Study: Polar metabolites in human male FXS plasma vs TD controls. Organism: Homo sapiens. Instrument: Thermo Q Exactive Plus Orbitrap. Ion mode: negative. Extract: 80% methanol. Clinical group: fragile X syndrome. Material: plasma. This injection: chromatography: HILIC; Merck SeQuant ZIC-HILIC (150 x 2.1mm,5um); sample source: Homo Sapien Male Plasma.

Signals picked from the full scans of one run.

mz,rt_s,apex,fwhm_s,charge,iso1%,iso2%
300.040,394,2.1e5,50,-,-,-
137.071,394,9.3e4,21,-,-,-
79.029,394,8.6e4,6,-,-,-
168.049,394,7.7e4,7,-,-,-
124.006,394,7.6e4,17,-,-,-
78.973,394,7.3e4,14,-,-,-
189.041,394,7.0e4,6,-,-,-
96.044,394,7.0e4,13,-,-,-
138.055,394,6.9e4,13,-,-,-
220.083,394,6.5e4,10,-,-,-
370.869,396,2.7e5,50,1,29,-
74.992,396,1.2e5,26,-,-,-
216.033,397,9.8e4,11,-,-,-
172.969,397,8.5e4,30,-,-,-
246.044,397,7.2e4,13,-,-,-
156.066,397,7.0e4,7,-,-,-
108.019,398,5.8e5,14,-,-,-
94.003,398,3.0e5,14,-,-,-
138.030,398,2.3e5,16,-,-,-
146.054,398,2.2e5,6,-,-,-
135.067,398,1.7e5,37,-,-,-
162.030,398,1.4e5,6,-,-,-
98.035,398,1.3e5,13,-,-,-
142.040,398,1.3e5,10,-,-,-
199.062,398,1.3e5,13,-,-,-
204.088,398,1.3e5,43,-,-,-
203.057,398,1.2e5,27,-,-,-
155.035,398,1.2e5,11,-,-,-
113.060,398,1.1e5,17,-,-,-
108.032,398,1.1e5,7,-,-,-
100.003,398,1.0e5,7,-,-,-
126.019,398,9.4e4,16,-,-,-
121.003,398,8.0e4,24,-,-,-
207.088,398,7.0e4,7,-,-,-
311.004,399,1.1e5,20,-,-,-
251.101,399,7.6e4,7,-,-,-
199.073,400,1.5e5,11,-,-,-
158.035,400,1.5e5,13,-,-,-
394.136,400,1.1e5,16,-,-,-
197.057,400,8.9e4,9,-,-,-
